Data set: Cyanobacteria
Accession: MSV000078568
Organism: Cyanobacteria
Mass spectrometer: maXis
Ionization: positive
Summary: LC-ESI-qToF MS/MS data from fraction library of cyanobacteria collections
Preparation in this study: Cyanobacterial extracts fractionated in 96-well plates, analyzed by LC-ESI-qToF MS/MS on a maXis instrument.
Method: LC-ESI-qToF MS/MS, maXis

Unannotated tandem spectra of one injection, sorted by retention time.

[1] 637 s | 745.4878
BEGIN PEAKS
115.044:60,
158.959:48,
175.144:50,
200.958:56,
214.154:51,
237.227:57,
251.182:49,
288.826:48,
322.859:52,
327.162:54,
336.922:50,
442.881:47,
452.515:48,
491.258:169,
492.842:51,
493.272:80,
495.288:105,
583.445:58,
613.458:50,
741.514:56,
743.416:60,
745.486:1000
END PEAKS

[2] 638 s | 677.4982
BEGIN PEAKS
110.030:45,
141.974:45,
158.965:80,
199.091:62,
205.130:57,
226.952:72,
237.081:48,
245.225:58,
262.143:48,
332.224:48,
348.266:48,
404.242:47,
469.811:60,
509.370:46,
567.434:69,
610.497:49,
613.332:51,
640.938:61,
654.734:59,
674.533:52,
675.655:48,
677.493:1000
END PEAKS

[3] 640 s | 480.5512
BEGIN PEAKS
179.165:66,
223.100:60,
226.950:70,
228.263:66,
233.112:70,
243.965:66,
256.299:68,
270.320:75,
290.795:63,
343.156:65,
385.216:63,
422.286:66,
440.326:65,
441.298:405,
442.291:76,
443.297:75,
443.338:76,
446.794:68,
456.738:83,
477.539:71,
478.319:70,
480.550:1000
END PEAKS

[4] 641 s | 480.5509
BEGIN PEAKS
184.890:55,
240.264:70,
242.304:59,
246.130:58,
255.285:67,
256.296:40,
284.332:65,
305.112:62,
365.210:70,
379.709:56,
395.471:55,
441.299:370,
442.302:172,
444.436:55,
461.822:64,
462.768:73,
463.260:58,
466.414:56,
477.369:62,
478.335:65,
480.548:1000
END PEAKS

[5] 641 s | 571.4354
BEGIN PEAKS
152.102:57,
179.176:52,
230.122:49,
235.203:50,
267.234:118,
274.772:56,
292.225:55,
298.790:53,
315.224:49,
379.189:58,
485.325:56,
497.364:53,
507.145:52,
511.379:62,
538.287:51,
541.839:53,
551.495:52,
568.411:61,
569.312:263,
569.417:216,
569.860:63,
571.432:1000
END PEAKS

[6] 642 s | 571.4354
BEGIN PEAKS
132.992:27,
157.078:25,
161.127:33,
164.915:27,
219.907:27,
239.219:30,
289.097:31,
314.210:28,
335.282:27,
346.108:27,
384.030:30,
442.019:28,
556.461:25,
563.648:25,
564.291:30,
565.393:26,
567.910:31,
568.387:44,
569.311:107,
569.368:47,
569.429:57,
571.434:1000
END PEAKS

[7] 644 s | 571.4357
BEGIN PEAKS
107.095:30,
200.959:24,
226.950:52,
235.209:27,
236.209:46,
253.215:27,
267.233:41,
268.941:29,
288.110:25,
332.831:29,
362.932:28,
433.375:34,
437.233:26,
540.331:27,
550.715:28,
561.034:25,
567.894:63,
568.419:40,
568.497:40,
569.317:221,
569.426:58,
571.434:1000
END PEAKS

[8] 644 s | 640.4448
BEGIN PEAKS
167.865:73,
173.156:77,
199.030:91,
213.925:73,
225.165:84,
232.183:80,
233.185:79,
283.262:126,
308.899:79,
313.231:86,
320.864:82,
334.863:80,
342.253:96,
358.347:84,
441.310:82,
449.119:98,
593.590:73,
637.349:98,
637.484:91,
638.289:73,
638.462:112,
640.440:1000
END PEAKS

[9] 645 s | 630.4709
BEGIN PEAKS
158.962:306,
158.994:227,
213.075:224,
218.101:224,
226.950:337,
291.233:177,
323.225:192,
361.247:180,
362.257:180,
362.919:1000,
409.264:188,
427.294:180,
515.868:180,
563.474:443,
590.390:208,
593.408:247,
609.758:192,
627.379:180,
628.387:251,
628.438:220,
628.499:251,
630.464:553
END PEAKS

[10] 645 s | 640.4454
BEGIN PEAKS
125.064:34,
200.947:29,
226.950:64,
243.176:33,
244.908:31,
268.133:34,
322.270:29,
362.928:29,
368.313:34,
371.172:29,
401.351:29,
498.906:31,
566.866:29,
576.326:30,
617.440:42,
623.344:33,
629.470:34,
637.199:36,
637.434:29,
637.967:51,
638.472:74,
640.445:1000
END PEAKS

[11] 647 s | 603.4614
BEGIN PEAKS
142.939:262,
183.074:89,
184.893:102,
219.170:100,
231.196:112,
252.886:93,
267.133:100,
272.186:91,
281.167:102,
292.958:83,
296.943:94,
333.945:185,
515.390:108,
523.287:134,
534.457:83,
567.895:89,
568.417:116,
589.346:87,
600.430:106,
601.038:104,
601.348:98,
603.460:1000
END PEAKS

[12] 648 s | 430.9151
BEGIN PEAKS
107.961:70,
158.964:64,
167.093:68,
177.109:75,
217.136:81,
226.950:1000,
227.005:70,
227.952:100,
228.962:72,
243.017:61,
289.040:61,
290.256:64,
294.947:78,
320.865:72,
321.142:73,
362.788:75,
389.333:62,
393.250:110,
428.220:67,
428.729:82,
429.286:86,
429.326:146
END PEAKS

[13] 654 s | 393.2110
BEGIN PEAKS
95.087:72,
149.017:90,
158.967:118,
184.887:69,
185.889:67,
226.944:128,
227.965:62,
233.987:59,
254.965:87,
259.129:61,
263.159:69,
309.136:64,
364.354:69,
373.217:66,
393.207:1000
END PEAKS

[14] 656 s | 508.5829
BEGIN PEAKS
127.111:36,
142.939:30,
243.151:29,
285.333:33,
294.940:38,
306.891:29,
313.270:31,
360.335:33,
372.169:52,
381.184:29,
391.318:34,
415.775:29,
438.241:40,
439.141:39,
441.296:93,
442.857:31,
472.257:33,
479.337:33,
505.333:47,
506.334:31,
506.867:45,
508.581:1000
END PEAKS

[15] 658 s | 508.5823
BEGIN PEAKS
134.998:32,
200.095:27,
226.944:32,
256.302:55,
268.305:31,
268.911:34,
270.312:30,
292.831:33,
313.336:30,
372.158:46,
373.186:29,
376.941:28,
421.210:28,
439.165:45,
440.158:28,
441.291:40,
442.298:28,
463.264:34,
505.343:28,
505.371:39,
506.421:41,
508.579:1000
END PEAKS

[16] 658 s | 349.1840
BEGIN PEAKS
158.964:75,
187.892:70,
193.045:75,
197.973:70,
204.028:85,
294.137:73,
304.261:60,
305.226:60,
306.929:85,
330.293:60,
347.133:62,
347.192:65,
347.220:80,
347.308:57,
349.182:1000
END PEAKS

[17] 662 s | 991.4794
BEGIN PEAKS
215.109:67,
226.950:247,
242.925:70,
256.156:83,
315.197:65,
316.199:62,
329.247:57,
375.935:62,
378.919:56,
401.316:63,
410.857:63,
441.087:60,
544.406:103,
585.409:67,
624.757:72,
630.366:72,
660.821:59,
701.402:59,
764.614:62,
835.038:56,
888.282:57,
991.483:1000
END PEAKS

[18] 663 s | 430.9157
BEGIN PEAKS
149.021:70,
158.967:171,
158.990:104,
165.049:72,
185.015:96,
226.952:1000,
227.949:80,
228.958:104,
244.177:104,
293.163:96,
294.943:149,
304.961:76,
313.215:90,
320.871:76,
362.920:94,
367.257:72,
415.260:76,
428.230:76,
428.308:52,
428.732:102,
429.231:60,
429.319:56
END PEAKS

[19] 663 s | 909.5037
BEGIN PEAKS
226.952:430,
233.168:92,
289.085:90,
362.925:175,
479.252:132,
494.564:177,
495.577:98,
566.891:118,
620.398:107,
626.829:94,
763.475:98,
770.852:192,
776.549:99,
808.482:118,
821.476:92,
822.496:678,
823.510:410,
824.521:165,
845.531:118,
877.481:99,
891.500:121,
909.503:1000
END PEAKS

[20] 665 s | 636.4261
BEGIN PEAKS
158.963:191,
209.120:101,
226.951:669,
231.196:136,
294.940:132,
362.865:109,
362.926:391,
417.357:105,
430.916:613,
438.231:200,
440.231:107,
467.349:111,
538.234:126,
569.324:167,
569.413:132,
594.504:121,
606.413:99,
612.821:138,
633.411:237,
633.476:161,
634.408:193,
636.426:1000
END PEAKS

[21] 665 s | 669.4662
BEGIN PEAKS
136.108:84,
170.868:94,
197.073:94,
226.952:508,
244.158:90,
311.289:102,
321.924:86,
330.295:96,
362.334:90,
362.928:207,
554.525:92,
585.450:108,
623.509:84,
634.427:96,
636.080:100,
636.903:106,
658.490:108,
664.581:102,
666.330:88,
666.427:143,
667.413:249,
669.469:1000
END PEAKS

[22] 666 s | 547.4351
BEGIN PEAKS
197.153:63,
217.925:45,
230.161:68,
268.122:67,
287.154:56,
293.223:54,
298.302:44,
315.114:54,
318.245:48,
374.233:52,
404.234:46,
430.868:52,
442.265:49,
481.271:66,
502.864:53,
509.289:59,
510.849:50,
539.327:52,
545.361:122,
545.401:187,
545.884:209,
547.431:1000
END PEAKS

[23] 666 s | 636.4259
BEGIN PEAKS
180.112:95,
226.951:182,
254.251:132,
268.957:101,
276.242:99,
331.307:88,
356.180:86,
362.930:376,
363.922:86,
368.037:90,
380.197:95,
396.215:171,
430.908:158,
431.914:156,
569.313:255,
569.411:237,
573.356:86,
618.413:119,
633.453:147,
634.411:151,
634.457:110,
636.422:1000
END PEAKS

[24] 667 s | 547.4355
BEGIN PEAKS
108.054:41,
133.081:43,
177.165:43,
188.083:42,
226.958:51,
260.242:41,
299.293:41,
310.100:43,
449.388:43,
452.325:43,
481.168:44,
481.266:87,
503.239:40,
512.334:54,
512.834:43,
516.672:56,
532.273:48,
532.949:49,
545.314:75,
545.418:221,
545.880:90,
547.433:1000
END PEAKS

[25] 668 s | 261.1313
BEGIN PEAKS
69.069:56,
130.922:44,
147.051:50,
147.085:44,
187.126:61,
253.088:47,
259.277:94,
261.131:1000
END PEAKS

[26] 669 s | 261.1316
BEGIN PEAKS
129.884:47,
134.966:36,
142.167:43,
180.983:38,
188.985:42,
195.082:50,
215.111:35,
215.993:37,
217.211:46,
223.873:47,
249.158:43,
259.030:58,
259.076:57,
259.115:65,
259.213:41,
261.129:1000
END PEAKS

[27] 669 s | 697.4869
BEGIN PEAKS
104.989:39,
146.114:44,
158.961:75,
175.954:43,
177.130:58,
227.182:39,
258.203:64,
275.277:41,
311.292:78,
432.286:45,
599.491:41,
605.445:40,
632.365:60,
632.522:44,
655.559:41,
658.982:41,
661.447:40,
693.470:65,
693.543:51,
694.506:71,
695.542:52,
697.482:1000
END PEAKS

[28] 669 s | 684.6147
BEGIN PEAKS
119.088:385,
129.988:393,
139.111:402,
158.962:470,
165.161:462,
226.948:675,
264.242:547,
286.015:470,
359.248:393,
362.939:444,
396.223:402,
468.376:427,
482.754:487,
547.437:444,
548.463:837,
549.467:479,
614.363:521,
620.391:1000,
652.947:436,
681.290:393,
681.452:504,
684.607:829
END PEAKS

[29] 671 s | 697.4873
BEGIN PEAKS
107.084:38,
123.120:35,
158.961:36,
180.067:32,
216.749:39,
218.922:41,
226.950:57,
258.208:87,
303.204:34,
307.261:32,
309.281:33,
311.293:50,
362.925:45,
395.246:51,
427.879:35,
430.919:54,
481.361:38,
561.481:39,
632.394:52,
634.406:94,
652.389:41,
697.485:1000
END PEAKS

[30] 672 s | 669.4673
BEGIN PEAKS
158.966:25,
164.920:32,
185.153:17,
200.955:20,
226.951:40,
231.198:19,
252.177:19,
264.932:31,
283.259:23,
293.281:19,
320.269:17,
339.347:17,
362.932:24,
430.913:38,
494.567:18,
624.730:20,
627.354:18,
640.432:17,
667.421:43,
667.490:28,
667.822:20,
669.464:1000
END PEAKS

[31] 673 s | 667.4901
BEGIN PEAKS
158.964:703,
226.949:930,
237.214:414,
243.173:391,
257.221:359,
311.302:492,
359.765:453,
362.925:539,
389.184:359,
395.032:430,
430.915:508,
595.439:445,
604.395:781,
610.973:383,
636.384:641,
663.469:508,
664.154:367,
664.429:422,
664.490:469,
665.469:414,
665.534:375,
667.482:1000
END PEAKS

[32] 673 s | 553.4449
BEGIN PEAKS
158.962:108,
159.063:190,
189.040:90,
189.133:88,
199.109:103,
372.845:95,
441.209:170,
442.231:129,
482.262:138,
497.278:1000,
498.278:649,
499.541:88,
516.302:90,
529.321:110,
532.478:90,
538.283:104,
550.484:243,
550.623:276,
551.357:505,
551.519:101,
551.627:170,
553.441:729
END PEAKS

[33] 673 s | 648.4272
BEGIN PEAKS
115.962:97,
158.963:93,
164.920:202,
165.130:119,
226.953:111,
313.100:103,
394.201:93,
436.213:150,
444.869:105,
449.119:121,
549.473:95,
560.435:97,
578.352:91,
584.464:169,
606.482:101,
630.154:111,
645.461:148,
645.496:171,
645.569:123,
646.424:340,
646.487:109,
648.425:1000
END PEAKS

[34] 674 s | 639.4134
BEGIN PEAKS
135.003:120,
200.113:132,
201.111:96,
245.091:98,
287.151:100,
341.208:96,
359.207:100,
361.224:96,
438.221:145,
442.902:103,
569.456:192,
570.455:143,
570.896:124,
571.276:117,
571.458:162,
572.461:209,
608.368:100,
636.421:1000,
636.536:105,
637.178:139,
637.425:786,
637.531:132
END PEAKS

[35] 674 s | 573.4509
BEGIN PEAKS
232.131:107,
243.182:154,
252.047:122,
306.905:129,
307.107:331,
308.123:109,
320.860:111,
363.172:465,
419.239:177,
475.297:564,
476.297:138,
476.457:111,
508.437:150,
520.231:111,
520.358:413,
521.355:202,
558.401:152,
570.423:163,
570.464:109,
571.307:120,
571.458:116,
573.445:1000
END PEAKS

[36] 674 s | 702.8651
BEGIN PEAKS
158.964:143,
220.158:98,
226.952:383,
282.225:87,
362.924:113,
430.910:148,
492.538:95,
569.445:135,
634.404:1000,
635.404:358,
636.421:630,
637.423:98,
638.418:98,
639.400:97,
643.382:93,
669.459:165,
670.464:90,
670.974:92,
672.979:92,
699.634:98,
700.456:122,
700.495:115
END PEAKS

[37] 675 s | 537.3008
BEGIN PEAKS
122.098:338,
129.988:421,
142.937:1000,
175.147:316,
226.952:316,
260.084:368,
261.078:323,
265.957:564,
266.278:323,
280.266:406,
282.269:338,
282.319:368,
284.299:293,
415.366:331,
453.792:376,
471.792:353,
488.857:353,
495.276:323,
507.290:368,
535.332:459,
535.461:429,
535.517:308
END PEAKS

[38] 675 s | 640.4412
BEGIN PEAKS
158.962:164,
165.077:161,
226.952:242,
229.157:185,
261.123:175,
279.297:158,
282.322:158,
283.259:373,
305.895:178,
359.224:175,
386.311:164,
459.218:171,
552.525:158,
569.453:336,
570.459:299,
572.465:181,
636.412:238,
637.208:201,
637.426:728,
638.422:778,
638.606:185,
640.444:1000
END PEAKS

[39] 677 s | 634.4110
BEGIN PEAKS
158.964:54,
175.110:16,
201.110:20,
205.112:18,
213.081:18,
226.947:66,
294.938:17,
362.927:86,
394.193:30,
395.203:34,
396.213:21,
404.173:17,
422.182:35,
430.914:77,
431.930:18,
452.346:20,
482.579:17,
569.318:32,
569.450:52,
631.448:25,
632.382:67,
634.408:1000
END PEAKS

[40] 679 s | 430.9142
BEGIN PEAKS
90.973:84,
158.964:142,
165.105:69,
226.952:1000,
227.958:101,
228.954:85,
237.042:100,
262.127:71,
268.305:80,
279.101:62,
360.955:66,
390.330:64,
415.256:62,
428.253:94,
428.305:217,
428.731:73,
429.162:69,
429.209:48,
429.314:205
END PEAKS

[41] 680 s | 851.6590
BEGIN PEAKS
203.049:57,
217.203:60,
226.950:108,
227.960:75,
232.911:55,
242.927:61,
247.071:56,
289.143:59,
395.242:55,
425.116:55,
438.500:61,
515.371:63,
535.341:70,
565.450:60,
578.850:75,
622.956:55,
645.438:57,
729.910:72,
833.647:63,
835.640:74,
849.498:70,
851.657:1000
END PEAKS

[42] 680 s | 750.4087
BEGIN PEAKS
185.044:68,
242.934:73,
332.301:64,
447.905:76,
454.869:59,
474.951:80,
494.563:60,
618.411:97,
693.352:115,
709.379:1000,
710.382:619,
711.377:468,
712.386:249,
713.379:95,
746.846:60,
747.136:72,
747.492:228,
747.852:83,
748.434:92,
748.510:147,
748.625:73,
748.849:73
END PEAKS

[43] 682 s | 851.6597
BEGIN PEAKS
226.954:122,
232.914:69,
293.206:74,
296.110:71,
324.830:84,
437.208:74,
438.503:101,
453.275:93,
466.217:71,
520.181:84,
573.319:71,
579.836:69,
616.392:71,
649.417:78,
650.396:75,
692.804:75,
724.596:72,
783.431:102,
808.632:69,
833.632:90,
849.617:71,
851.658:1000
END PEAKS

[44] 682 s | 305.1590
BEGIN PEAKS
143.826:51,
178.163:50,
183.124:49,
208.867:66,
214.163:88,
231.083:58,
235.131:56,
259.200:69,
303.104:83,
303.141:56,
303.176:47,
305.158:1000
END PEAKS

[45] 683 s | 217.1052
BEGIN PEAKS
143.959:48,
149.066:51,
160.123:46,
167.968:74,
194.847:44,
212.219:61,
214.143:46,
215.087:56,
215.121:85,
217.106:1000
END PEAKS

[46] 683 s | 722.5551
BEGIN PEAKS
147.994:55,
245.107:61,
286.228:57,
289.219:67,
326.291:60,
331.135:60,
369.239:78,
426.262:57,
447.914:81,
592.509:71,
621.481:76,
642.413:59,
650.418:56,
650.456:69,
659.515:56,
685.424:94,
719.500:106,
719.802:126,
719.845:57,
720.484:86,
720.835:137,
722.554:1000
END PEAKS

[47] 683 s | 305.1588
BEGIN PEAKS
98.094:47,
263.131:49,
265.853:56,
274.136:64,
302.885:47,
303.106:47,
303.145:72,
305.157:1000
END PEAKS

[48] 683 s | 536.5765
BEGIN PEAKS
129.991:110,
142.938:90,
215.786:81,
226.968:114,
227.966:84,
236.213:96,
248.261:82,
255.284:90,
265.963:77,
268.266:99,
282.051:81,
283.319:77,
284.289:96,
424.850:82,
441.307:96,
453.789:120,
454.364:82,
464.499:92,
490.288:88,
533.415:107,
534.338:96,
536.575:1000
END PEAKS

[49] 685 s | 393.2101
BEGIN PEAKS
158.963:98,
188.985:64,
226.952:108,
239.962:49,
305.213:60,
311.100:53,
323.246:69,
325.020:53,
349.258:56,
352.808:53,
368.813:63,
391.035:76,
391.179:45,
391.330:49,
393.210:1000
END PEAKS

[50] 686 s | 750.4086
BEGIN PEAKS
616.398:32,
653.312:34,
693.352:42,
694.348:55,
709.379:1000,
710.382:440,
711.378:603,
712.383:166,
713.385:34,
746.847:39,
750.398:33
END PEAKS

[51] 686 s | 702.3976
BEGIN PEAKS
197.195:66,
226.952:202,
252.266:62,
264.267:238,
282.277:90,
311.282:63,
365.183:68,
423.214:61,
430.914:232,
520.509:98,
634.408:1000,
635.411:528,
636.405:205,
662.480:63,
682.557:174,
687.458:83,
698.484:477,
698.989:353,
699.488:143,
699.991:88,
700.519:93,
702.391:516
END PEAKS

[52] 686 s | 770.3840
BEGIN PEAKS
193.122:83,
193.219:85,
226.789:81,
226.954:210,
245.119:81,
294.311:93,
357.210:88,
360.947:81,
379.197:81,
399.156:83,
430.911:257,
435.270:83,
498.906:85,
566.885:137,
634.408:1000,
635.405:227,
636.412:223,
702.402:208,
703.398:132,
767.532:125,
767.589:85,
770.374:320
END PEAKS

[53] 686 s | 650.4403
BEGIN PEAKS
189.163:54,
191.106:55,
226.949:52,
291.185:54,
311.293:90,
325.163:62,
352.154:52,
377.172:50,
394.197:83,
395.187:52,
438.215:87,
442.232:50,
446.882:59,
580.292:51,
647.445:81,
647.509:51,
647.562:49,
648.095:71,
648.422:559,
648.556:81,
648.703:51,
650.436:1000
END PEAKS

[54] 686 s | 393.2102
BEGIN PEAKS
124.895:80,
158.961:86,
164.928:124,
181.150:76,
222.987:78,
226.949:147,
291.195:84,
310.784:114,
313.287:72,
317.181:98,
321.684:92,
322.252:94,
330.214:98,
350.268:78,
390.220:78,
390.252:72,
391.165:72,
391.208:88,
391.310:76,
393.211:1000
END PEAKS

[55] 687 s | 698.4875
BEGIN PEAKS
97.110:69,
211.200:69,
226.952:219,
242.930:69,
263.169:113,
264.265:102,
311.293:75,
362.923:99,
363.064:72,
425.138:75,
430.915:92,
521.507:108,
523.235:98,
566.884:92,
576.506:83,
634.407:798,
635.410:179,
682.552:75,
695.426:95,
696.515:121,
696.657:123,
698.486:1000
END PEAKS

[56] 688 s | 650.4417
BEGIN PEAKS
154.086:60,
164.917:56,
239.127:73,
311.338:56,
320.244:59,
383.188:59,
396.213:73,
413.267:57,
436.219:71,
438.228:77,
439.220:99,
446.848:60,
491.390:80,
529.431:65,
583.061:59,
588.500:63,
609.453:57,
634.652:61,
647.441:99,
647.509:108,
648.425:431,
650.437:1000
END PEAKS

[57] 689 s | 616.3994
BEGIN PEAKS
107.967:75,
109.085:71,
164.921:73,
174.936:71,
226.954:94,
242.156:90,
272.225:87,
304.199:75,
344.865:71,
359.071:83,
447.922:73,
535.426:75,
550.480:114,
598.380:92,
602.492:75,
613.339:316,
613.532:82,
614.341:202,
614.442:179,
614.518:75,
614.604:105,
616.396:1000
END PEAKS

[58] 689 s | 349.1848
BEGIN PEAKS
225.168:106,
265.810:108,
274.139:122,
280.996:76,
283.055:71,
287.107:82,
291.161:73,
308.214:78,
347.184:92,
347.230:69,
347.291:80,
349.185:1000
END PEAKS

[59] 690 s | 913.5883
BEGIN PEAKS
105.101:354,
122.134:418,
142.972:319,
147.157:362,
180.186:362,
227.008:312,
257.162:319,
354.987:319,
477.371:574,
494.685:1000,
517.478:347,
521.376:326,
535.356:432,
616.539:326,
634.565:439,
657.502:688,
710.175:326,
768.689:333,
909.908:518,
911.826:425,
911.850:369,
912.035:340
END PEAKS

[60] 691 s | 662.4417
BEGIN PEAKS
138.161:410,
159.044:669,
165.131:362,
214.264:441,
221.256:362,
227.061:378,
252.997:347,
327.029:362,
335.414:354,
363.103:575,
367.758:347,
377.449:378,
389.051:504,
394.394:1000,
431.148:410,
508.509:362,
556.477:394,
578.628:370,
658.455:378,
658.706:354,
660.739:1000,
660.869:630
END PEAKS
